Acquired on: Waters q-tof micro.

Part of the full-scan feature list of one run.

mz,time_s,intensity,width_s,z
799.537,283,2.9e3,4,1
843.609,283,1.7e3,2,-
643.565,283,8.4e3,3,1
732.594,283,6.9e3,3,-
887.564,283,6.7e3,3,1
842.593,283,3.7e3,3,-
655.565,284,4.5e3,3,1
903.601,284,4.1e3,2,1
585.527,284,3.5e3,2,1
882.608,284,1.1e4,3,1
806.602,284,9.5e3,2,-
655.570,284,4.3e3,2,1
721.614,284,3.1e3,2,-
702.539,284,3.1e3,5,-
656.564,284,1.7e3,3,1
781.585,284,6.0e3,3,-
743.540,284,6.0e3,3,-
798.532,284,3.9e3,5,-
830.509,284,3.5e3,3,1
807.615,284,3.5e3,2,-
749.538,284,2.3e3,1,-
520.508,284,2.0e3,2,-
733.588,284,2.6e3,1,-
738.547,285,6.9e3,1,1
790.631,285,1.4e3,2,-
705.556,285,5.8e3,2,-
761.494,285,2.1e3,3,-
839.626,285,4.6e3,5,-
654.552,286,1.5e3,4,-
732.539,286,1.4e3,2,-
746.580,286,3.4e3,2,-
760.448,286,3.1e3,2,-
762.205,286,1.8e3,2,-
766.549,286,1.6e3,4,-
759.586,286,1.7e3,2,-
731.609,286,1.6e3,2,-
821.616,286,1.5e3,2,-
1149.852,286,1.5e3,3,2
730.548,287,6.0e3,3,-
733.603,287,2.0e3,1,-
735.369,287,1.9e3,2,-
735.220,287,8.8e3,1,1
736.370,287,4.7e3,1,-
735.861,287,2.9e3,2,-
716.523,287,2.2e3,4,1
772.524,287,2.2e3,3,1
892.592,287,1.5e3,3,-
746.359,287,1.5e3,4,-
760.192,287,1.5e3,2,-
908.637,287,1.4e3,1,-
653.542,287,1.4e3,2,-
832.585,287,2.4e3,4,1
786.515,287,2.3e3,2,-
734.291,287,1.9e3,2,-
826.636,288,1.7e3,3,-
185.077,288,2.1e3,6,-
760.375,288,1.8e3,2,-
760.234,288,2.3e3,4,-
765.554,288,2.3e3,2,-
759.554,288,1.5e3,2,-
761.840,289,5.1e3,3,2
760.276,289,2.4e3,2,-
1163.361,289,1.4e3,4,2
761.328,289,2.9e3,4,-
760.328,289,2.8e3,3,-
742.539,289,9.0e3,3,1
607.389,289,2.9e3,3,-
762.751,289,2.5e3,3,-
762.849,289,2.1e3,3,-
759.532,289,1.5e3,3,-
779.557,289,2.1e3,5,-
1162.859,289,1.8e3,5,-
719.577,289,3.1e3,5,-
791.614,289,2.4e3,3,-
786.360,289,1.4e3,4,-
760.133,289,1.4e3,2,-
680.479,290,5.4e3,3,1
739.545,290,3.4e3,3,-
761.489,290,2.7e3,3,-
1172.859,290,1.4e3,3,-
581.559,290,2.7e3,3,-
760.251,290,1.6e3,2,-
787.124,290,7.4e3,2,-
502.502,290,1.9e3,3,-
793.068,290,1.8e3,4,-
787.865,290,1.7e3,3,2
787.272,290,4.6e3,2,-
787.511,290,2.3e3,3,-
787.424,290,1.8e3,2,3
798.593,291,5.0e3,3,-
757.622,291,4.4e3,3,-
1188.876,291,3.8e3,4,-
891.600,291,3.8e3,4,1
1175.867,291,2.9e3,4,-
560.502,291,2.0e3,3,-
773.524,291,1.4e3,3,-
631.568,291,9.1e3,4,1
892.590,291,1.7e3,3,-
1162.354,291,1.4e3,3,-
805.569,291,1.4e3,2,-
908.620,292,1.4e3,3,-
702.542,292,3.1e3,3,1
1188.375,292,2.3e3,4,1
780.559,292,4.5e3,4,1
1175.369,292,2.7e3,3,1
814.541,292,2.2e3,3,-
806.568,292,2.2e3,5,-
844.655,292,2.0e3,3,-
850.558,292,4.0e3,3,1
772.525,292,3.1e3,3,-
798.542,292,7.2e3,4,1
760.646,292,5.5e3,4,-
764.612,292,3.3e3,1,-
546.523,292,2.8e3,2,1
1188.363,292,2.5e3,4,-
785.576,292,2.3e3,6,-
708.511,292,1.8e3,5,1
724.523,292,1.4e3,4,-
781.551,292,1.4e3,2,-
824.552,293,6.7e3,5,-
754.568,293,4.5e3,3,1
778.567,293,3.2e3,5,1
748.521,293,1.5e3,2,1
848.616,293,3.7e3,2,1
876.567,293,3.1e3,3,1
851.567,293,2.5e3,3,-
809.668,293,1.5e3,2,-
840.576,293,9.6e3,5,1
668.618,293,8.6e3,2,1
888.648,293,6.9e3,3,1
800.539,293,1.5e3,2,-
850.629,293,9.4e3,3,1
730.541,293,2.4e3,3,-
657.579,293,1.5e3,3,1
845.656,293,1.5e3,2,-
877.582,293,1.4e3,3,-
821.577,294,6.8e3,2,-
838.556,294,5.1e3,5,1
825.559,294,3.5e3,3,1
814.547,294,2.0e3,5,1
798.621,294,5.2e3,2,-
626.518,294,3.1e3,3,-
836.540,294,2.5e3,6,-
823.615,294,2.2e3,2,-
757.613,294,2.1e3,1,-
813.528,294,1.5e3,5,-
846.629,294,3.5e3,3,-
790.614,294,7.5e3,2,-
786.664,294,6.1e3,8,-
786.511,294,2.8e3,3,1
844.645,294,2.2e3,3,-
825.620,295,8.7e3,2,1
812.525,295,2.6e3,3,-
825.545,295,1.6e3,2,-
606.550,295,1.9e3,2,-
832.527,295,1.6e3,1,-
731.616,295,1.6e3,2,-
750.585,295,1.0e4,2,-
551.502,295,4.1e3,3,-
630.544,295,1.4e3,2,-
630.557,296,1.4e3,2,-
768.999,296,6.7e3,1,-
806.509,296,5.4e3,3,1
115.260,296,1.4e3,1,-
552.509,296,1.5e3,1,-
840.630,297,4.0e3,2,-
606.557,297,1.6e3,1,-
799.616,297,1.0e4,1,-
751.588,297,4.0e3,2,-
689.541,297,2.8e3,2,-
811.613,297,2.4e3,2,-
742.523,297,2.1e3,3,-
688.529,298,7.0e3,3,1
818.604,298,6.8e3,3,-
756.492,298,2.5e3,2,-
783.629,298,1.7e3,3,-
802.579,298,5.1e3,2,1
658.585,298,3.1e3,2,1
782.502,298,2.7e3,3,-
710.592,298,2.2e3,2,1
762.500,298,1.8e3,2,-
783.515,298,1.6e3,2,-
844.621,298,1.5e3,1,-
759.610,299,6.2e3,4,-
658.541,299,5.1e3,3,1
819.607,299,3.3e3,3,-
762.518,299,2.6e3,12,-
714.544,299,2.3e3,5,1
785.634,299,1.8e3,3,-
728.558,299,4.7e3,2,-
728.600,299,2.4e3,2,-
917.610,299,2.3e3,3,-
657.581,299,6.0e3,3,-
810.594,299,5.3e3,3,-
684.556,299,3.4e3,4,1
606.549,299,2.4e3,3,-
934.641,299,1.6e3,2,-
729.594,299,1.5e3,2,-
635.538,300,3.3e3,2,1
508.281,300,1.6e3,2,-
